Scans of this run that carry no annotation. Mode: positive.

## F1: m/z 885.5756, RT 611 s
# mz|Relative intensity
158.963|688
226.947|774
301.142|289
320.880|289
329.248|334
337.859|321
375.294|295
392.198|289
413.268|3186
414.268|905
494.562|1915
495.299|9999
495.356|669
495.573|806
496.301|3488
497.307|439
840.531|348
885.573|505

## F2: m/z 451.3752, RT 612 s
# mz|Relative intensity
141.069|378
227.954|721
296.864|361
303.350|370
305.249|447
337.837|318
352.255|378
358.743|395
381.282|309
385.178|318
402.186|309
413.264|6220
413.354|335
413.925|309
414.268|988
448.508|318
449.297|327
451.374|9999

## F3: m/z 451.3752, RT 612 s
# mz|Relative intensity
157.047|164
200.236|139
213.037|143
228.237|132
245.242|139
301.138|129
301.218|132
370.720|164
381.276|386
382.823|186
392.222|139
394.781|132
413.206|186
413.266|3278
414.268|493
448.405|197
449.339|157
451.376|9999

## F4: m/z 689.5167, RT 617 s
# mz|Relative intensity
158.961|646
183.112|768
200.069|715
219.107|837
226.953|1413
274.105|785
284.919|785
397.819|646
417.879|698
485.309|785
540.358|785
542.827|837
620.414|751
622.433|751
624.839|663
676.869|768
686.440|1727
689.516|9999

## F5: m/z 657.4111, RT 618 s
# mz|Relative intensity
252.877|1157
332.259|1247
389.243|1555
390.251|1791
391.260|1410
447.300|1230
448.288|1284
471.096|1428
524.835|1230
531.296|1682
541.349|1085
579.381|2695
597.395|9999
598.393|3598
611.368|2097
612.358|1393
655.396|2062
657.407|7685

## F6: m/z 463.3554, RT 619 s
# mz|Relative intensity
158.964|1540
173.130|1010
226.949|1161
239.993|1161
242.282|1717
271.013|909
292.113|1086
310.353|909
330.267|959
364.932|1061
418.917|1086
441.362|909
459.111|1086
461.327|859
461.352|1439
461.395|1666
463.350|9999

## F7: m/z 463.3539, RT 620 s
# mz|Relative intensity
149.019|418
158.964|439
201.172|387
226.951|690
236.167|439
242.286|596
259.914|366
461.208|366
461.322|272
461.372|355
463.354|9999

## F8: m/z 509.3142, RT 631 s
# mz|Relative intensity
97.101|212
165.092|203
202.104|240
226.949|351
249.141|198
284.295|212
284.346|235
306.897|485
328.072|198
354.211|217
371.166|378
453.779|291
465.373|222
473.123|212
502.582|217
507.296|332
507.567|351
509.315|9999

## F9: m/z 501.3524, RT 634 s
# mz|Relative intensity
90.978|1676
158.962|809
174.109|1025
184.889|2425
195.131|1045
226.952|7890
228.959|809
260.161|868
298.798|1124
299.004|1006
357.285|848
362.922|1105
368.794|887
375.279|1460
388.856|1794
465.372|947
499.363|1893
501.354|9999

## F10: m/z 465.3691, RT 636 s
# mz|Relative intensity
136.122|216
158.969|211
190.898|236
225.257|206
226.953|535
230.905|201
239.149|236
243.937|196
275.203|231
284.815|196
393.337|201
401.001|196
430.821|196
458.803|201
463.164|201
463.278|250
463.353|4165
465.368|9999

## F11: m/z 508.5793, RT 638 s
# mz|Relative intensity
175.003|583
226.955|1465
228.956|597
235.113|654
256.260|1053
283.316|683
284.292|1180
306.893|1736
325.366|754
343.974|825
349.228|683
373.211|726
376.869|1209
418.188|683
441.303|668
469.839|754
488.432|825
508.581|9999

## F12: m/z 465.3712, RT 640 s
# mz|Relative intensity
463.355|199
465.373|9999

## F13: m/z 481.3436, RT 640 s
# mz|Relative intensity
174.933|1137
189.170|993
193.099|944
226.945|944
228.269|1453
239.990|944
242.287|1017
247.166|1017
270.323|968
369.162|1137
395.334|920
397.300|871
439.298|871
441.296|5495
442.310|1017
451.434|1453
478.490|920
481.345|9999

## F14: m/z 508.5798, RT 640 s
# mz|Relative intensity
158.966|655
172.997|533
174.998|547
201.064|615
221.083|574
225.072|547
238.909|587
256.259|683
256.304|560
284.300|533
285.145|601
306.896|820
441.297|1571
490.392|587
505.407|560
505.808|629
506.302|956
508.580|9999

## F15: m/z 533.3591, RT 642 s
# mz|Relative intensity
111.074|757
226.951|1700
294.926|690
352.361|859
352.800|825
353.357|741
381.348|690
398.363|1750
399.054|943
399.366|1330
463.350|1178
464.346|1061
465.370|9999
466.374|3484
467.384|1212
513.384|774
530.539|741
531.377|1717

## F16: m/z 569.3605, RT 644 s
# mz|Relative intensity
158.965|738
184.891|210
226.952|651
232.132|240
250.884|249
294.940|259
362.922|778
399.313|235
430.909|508
431.913|318
464.179|284
498.815|225
509.271|333
509.339|9999
510.341|4480
511.345|616
512.393|220
569.362|2123

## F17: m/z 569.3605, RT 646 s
# mz|Relative intensity
226.951|690
362.926|342
509.339|9999
510.342|3396
511.345|576
569.360|1546

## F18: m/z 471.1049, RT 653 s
# mz|Relative intensity
116.050|1092
158.971|1232
172.117|6191
173.117|1372
184.886|1232
200.953|1876
265.955|1008
286.042|1261
294.933|1289
408.795|1765
467.540|897
467.942|980
468.386|1064
468.536|1681
469.390|1484
471.105|9999

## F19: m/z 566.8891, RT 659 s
# mz|Relative intensity
142.938|767
158.967|1941
226.951|9999
294.940|1409
306.248|767
362.928|7963
368.802|845
430.913|6196
464.508|814
501.349|1080
505.364|6791
506.368|2754
507.372|986
509.335|2347
518.416|751
521.579|861
564.608|1675
565.387|6103

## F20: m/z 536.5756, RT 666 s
# mz|Relative intensity
129.987|901
200.963|1086
270.320|1188
284.290|1271
332.125|901
336.920|1681
374.177|901
441.307|1311
492.555|1598
499.272|1352
518.575|1066
520.585|1271
532.867|1147
533.204|1106
533.371|922
534.549|1168
534.592|1578
536.576|9999

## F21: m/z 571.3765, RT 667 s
# mz|Relative intensity
511.357|9999
512.359|3549
513.362|567
571.378|1649

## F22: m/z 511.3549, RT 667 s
# mz|Relative intensity
124.118|1075
226.950|1211
239.932|716
252.884|734
256.292|665
306.902|768
316.786|716
350.177|802
373.265|836
374.909|699
453.781|1211
467.345|682
468.938|716
471.809|785
490.829|699
508.577|7592
509.389|716
509.584|9999

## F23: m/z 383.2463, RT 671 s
# mz|Relative intensity
149.027|662
162.038|579
173.036|579
201.066|786
219.099|635
232.117|938
233.116|980
245.128|869
259.148|938
261.145|773
315.210|882
316.214|607
317.206|855
342.223|9999
343.223|1697
344.223|4191
381.136|690
381.256|731

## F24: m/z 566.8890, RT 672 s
# mz|Relative intensity
158.962|540
185.135|227
226.951|1365
239.177|307
294.939|509
362.925|1299
430.914|1352
431.046|205
432.907|215
489.369|221
498.892|269
511.355|9999
512.356|218
532.854|218
564.610|256

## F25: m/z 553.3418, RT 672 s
# mz|Relative intensity
226.954|253
242.935|306
254.291|494
282.311|353
285.824|259
325.223|265
379.272|265
441.217|1294
442.215|441
497.278|9999
498.281|4538
499.284|611
516.289|500
518.330|359
529.336|294
550.627|394
551.345|429
553.346|353

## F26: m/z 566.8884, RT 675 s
# mz|Relative intensity
156.987|902
158.964|2184
167.082|1042
206.110|1162
226.949|7997
240.277|962
284.315|902
294.937|1683
295.956|1102
362.924|5468
430.914|4709
431.922|1102
498.905|1523
511.352|9999
512.347|1082
513.252|1283
526.544|942
532.342|922

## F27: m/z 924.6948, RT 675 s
# mz|Relative intensity
226.953|1911
242.925|966
243.940|1617
311.937|1155
354.900|1071
362.927|1492
380.819|1113
394.345|9999
395.346|2920
395.405|1030
419.237|3193
430.912|1701
475.295|1113
536.592|1030
634.880|1218
790.020|1030
922.012|5439
923.014|1449

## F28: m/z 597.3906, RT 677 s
# mz|Relative intensity
111.114|250
158.963|425
226.950|1115
294.939|370
315.194|315
362.924|1305
441.214|340
462.114|260
493.556|355
497.278|1115
498.275|450
537.371|9999
538.376|3469
539.375|830
553.327|475
554.340|400
594.420|285
597.391|2325

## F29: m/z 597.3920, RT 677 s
# mz|Relative intensity
226.951|550
362.929|380
497.281|507
537.372|9999
538.374|4541
539.376|589
595.420|206
597.392|3193

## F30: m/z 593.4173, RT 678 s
# mz|Relative intensity
221.119|312
315.201|337
379.274|348
381.279|355
388.854|625
497.282|1340
498.280|373
526.866|300
537.246|373
537.369|9999
537.482|312
538.372|1214
547.433|337
553.336|493
590.473|348
590.894|451
591.399|433
593.415|637

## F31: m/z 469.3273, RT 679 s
# mz|Relative intensity
116.054|822
128.142|668
163.040|702
172.119|1472
200.949|651
226.949|685
241.201|651
269.032|942
301.222|856
315.007|719
327.971|736
395.342|736
422.485|753
466.535|3115
466.837|753
467.290|805
467.538|1557
469.327|9999

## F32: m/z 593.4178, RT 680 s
# mz|Relative intensity
143.081|560
171.115|617
184.891|846
210.197|594
221.119|560
252.875|823
281.293|526
358.314|583
456.836|1211
492.548|549
497.281|731
498.282|583
516.913|571
537.370|9999
538.367|800
553.333|697
582.104|560
593.419|1291

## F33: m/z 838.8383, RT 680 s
# mz|Relative intensity
158.965|1555
226.952|9999
272.204|1155
294.938|1422
337.870|1089
362.927|2756
430.917|6244
566.889|5024
570.921|1422
616.810|1155
634.884|2066
635.877|1689
702.851|1355
703.858|1333
704.857|1222
770.842|1044
770.875|1578
838.840|1178

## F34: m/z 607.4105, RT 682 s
# mz|Relative intensity
158.966|499
176.068|730
184.882|576
268.304|525
282.313|1229
301.204|576
329.262|550
336.917|615
404.820|486
469.333|640
487.249|499
509.571|486
569.509|499
573.820|499
576.377|858
604.393|1203
605.417|1575
607.411|9999

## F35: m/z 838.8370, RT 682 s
# mz|Relative intensity
158.962|2656
205.089|683
226.952|9999
227.101|761
235.042|761
242.925|761
304.991|683
321.097|652
362.924|1366
419.198|792
430.902|1615
498.901|1382
566.885|2065
568.882|807
624.833|699
627.867|730
634.870|1677
702.863|2624

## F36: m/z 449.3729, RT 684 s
# mz|Relative intensity
178.988|1351
210.219|1621
225.117|2071
226.949|3198
227.950|1756
242.925|2342
243.941|2342
268.927|2522
308.337|1621
310.907|2297
336.918|1802
350.825|1171
381.386|1802
446.281|1847
446.372|3513
447.354|1982
447.407|1577
449.373|9999

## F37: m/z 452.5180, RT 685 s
# mz|Relative intensity
114.089|595
184.889|967
187.029|669
197.099|729
240.261|669
259.026|1131
268.255|521
341.162|550
343.117|685
413.273|536
449.186|610
449.378|1279
450.386|937
450.505|610
452.517|9999

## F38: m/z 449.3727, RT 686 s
# mz|Relative intensity
149.019|2163
184.888|1877
227.950|1673
228.260|1632
243.940|1673
259.029|2654
279.196|1673
287.107|2204
353.084|1673
372.280|1877
381.287|1714
382.302|1795
403.280|1632
408.951|1510
409.229|2081
446.381|1632
447.351|1877
449.372|9999

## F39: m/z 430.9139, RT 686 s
# mz|Relative intensity
97.105|648
139.073|676
158.965|1227
165.091|5200
166.096|579
175.137|828
177.094|882
187.108|704
205.125|579
226.951|9999
227.954|1076
228.949|607
229.160|607
289.218|814
294.944|621
333.802|676
362.924|607
429.374|6425

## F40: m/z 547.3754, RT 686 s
# mz|Relative intensity
216.139|218
470.366|280
487.354|9999
488.355|4543
488.527|265
489.360|1097
503.499|363
544.527|280
545.548|251
547.374|1061

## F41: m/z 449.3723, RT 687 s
# mz|Relative intensity
149.024|6345
178.988|8094
196.206|6188
226.953|8566
227.959|6188
228.266|6665
242.932|5236
243.105|6665
243.945|3809
261.025|6345
315.200|7297
375.405|6821
382.304|5712
405.389|5712
443.300|5712
446.280|6028
447.275|5076
447.362|9999

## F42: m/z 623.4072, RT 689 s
# mz|Relative intensity
563.386|9999
564.387|3091
565.392|1125
566.396|221
623.405|3230

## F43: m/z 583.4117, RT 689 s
# mz|Relative intensity
146.105|315
187.119|288
213.237|308
227.960|347
242.934|328
352.863|288
362.927|288
379.921|413
430.925|321
469.345|380
482.962|301
525.371|655
526.377|301
580.633|373
581.374|446
581.414|531
581.633|301
583.412|9999

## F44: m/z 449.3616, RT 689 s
# mz|Relative intensity
122.027|654
132.985|604
172.939|997
180.987|719
187.033|637
189.043|702
214.267|997
226.953|1568
242.956|702
274.125|604
310.932|604
379.217|621
381.319|850
382.285|654
403.284|686
445.355|654
447.430|670
449.361|9999

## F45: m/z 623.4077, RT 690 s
# mz|Relative intensity
563.388|9999
564.390|3740
565.390|625
621.425|215
623.409|3593

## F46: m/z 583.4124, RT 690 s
# mz|Relative intensity
158.109|195
158.967|195
174.954|242
226.950|475
227.954|209
242.277|214
243.941|233
296.336|214
450.360|209
456.816|219
481.525|204
492.536|281
543.895|224
580.591|190
580.638|200
581.288|247
581.639|219
583.413|9999

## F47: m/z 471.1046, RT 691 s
# mz|Relative intensity
116.054|1286
119.051|1061
129.987|993
172.116|2190
200.949|1603
203.022|880
226.951|925
268.027|857
268.976|925
286.031|1106
302.830|948
402.250|1061
452.089|812
468.283|1061
468.528|1016
469.366|4965
469.438|1106
471.107|9999

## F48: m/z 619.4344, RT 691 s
# mz|Relative intensity
95.088|296
152.155|285
165.089|263
241.191|405
243.944|312
254.285|520
285.810|263
286.167|268
362.926|301
543.491|312
559.414|279
563.386|9999
563.460|449
564.385|1686
616.127|263
616.567|312
617.447|695
619.434|290

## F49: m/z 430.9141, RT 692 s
# mz|Relative intensity
100.115|298
107.085|298
119.084|291
125.140|363
156.990|298
158.964|803
165.089|466
206.131|615
226.952|9999
227.098|608
227.954|1288
243.028|330
294.941|446
362.930|524
428.236|337
428.310|498
428.739|343
429.374|1133

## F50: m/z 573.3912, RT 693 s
# mz|Relative intensity
513.372|9999
514.374|4152
515.380|853
573.392|2971

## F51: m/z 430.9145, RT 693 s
# mz|Relative intensity
123.123|475
158.964|1953
159.965|508
165.090|1379
177.090|806
184.883|563
205.126|530
226.951|9999
227.954|1027
234.232|574
252.871|982
295.946|464
296.995|519
345.282|839
428.302|475
428.397|485
429.320|894
429.377|1225

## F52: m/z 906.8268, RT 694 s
# mz|Relative intensity
146.077|861
149.815|879
158.970|934
226.952|9999
294.932|1153
306.140|915
351.173|915
362.927|4467
430.913|897
468.335|769
498.901|842
566.894|1208
634.876|1721
702.869|1080
770.857|1337
834.777|842
838.824|879
904.570|787

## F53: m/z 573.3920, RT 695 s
# mz|Relative intensity
513.373|9999
514.377|4379
515.379|595
573.394|1976

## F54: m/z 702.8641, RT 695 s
# mz|Relative intensity
158.965|4777
159.972|909
184.889|851
226.953|9999
231.133|967
292.959|1064
320.877|1044
362.928|4545
430.918|8451
431.907|1334
432.913|1180
439.872|1025
498.898|3540
522.950|948
566.894|1257
567.874|1141
700.483|1683
702.870|1102

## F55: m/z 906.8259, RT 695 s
# mz|Relative intensity
158.965|2207
179.119|1448
226.952|9999
253.138|1218
294.941|1564
362.922|1058
430.915|3794
442.284|1011
460.893|965
543.716|965
566.891|1540
634.879|3723
702.862|3103
726.807|1402
735.639|1034
770.858|2737
838.847|2046
903.567|1288

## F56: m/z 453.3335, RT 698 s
# mz|Relative intensity
187.038|4633
188.042|651
200.867|597
228.268|584
280.772|531
292.290|624
294.940|757
317.232|531
319.014|584
372.973|531
377.913|717
383.275|584
407.219|544
436.487|571
450.208|597
450.382|956
451.024|531
453.335|9999

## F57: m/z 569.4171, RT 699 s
# mz|Relative intensity
158.963|2900
226.955|3703
227.953|963
246.118|765
282.348|827
294.941|1247
315.194|2013
316.194|889
362.929|3579
430.917|1333
431.923|666
464.515|716
513.370|9999
513.429|827
514.367|1197
566.625|1321
567.624|1333
569.416|7631

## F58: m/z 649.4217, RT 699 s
# mz|Relative intensity
158.964|447
203.144|292
226.952|734
227.955|316
242.931|280
357.966|304
362.926|304
447.899|382
463.347|292
589.401|9999
590.403|5205
590.472|334
591.404|1760
592.409|370
639.891|322
647.431|799
647.572|352
649.421|3747

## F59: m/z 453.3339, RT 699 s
# mz|Relative intensity
178.983|766
180.987|919
187.037|4334
188.040|2801
226.984|788
227.251|1007
242.290|744
252.872|985
257.305|897
288.938|897
320.864|766
363.216|985
450.186|897
450.317|832
450.390|897
453.332|9999

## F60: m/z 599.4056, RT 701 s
# mz|Relative intensity
158.966|695
226.947|1045
228.953|288
326.880|288
345.241|288
362.925|1026
498.899|338
506.548|307
539.385|9999
540.386|2910
540.641|294
541.391|1671
579.508|313
596.253|338
596.443|369
597.595|307
597.643|294
599.408|1745

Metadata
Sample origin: Cyanobacteria
Mass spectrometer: maXis
Preparation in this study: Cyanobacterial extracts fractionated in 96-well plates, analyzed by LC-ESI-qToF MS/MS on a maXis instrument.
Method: LC-ESI-qToF MS/MS, maXis
Dataset: Cyanobacteria
Repository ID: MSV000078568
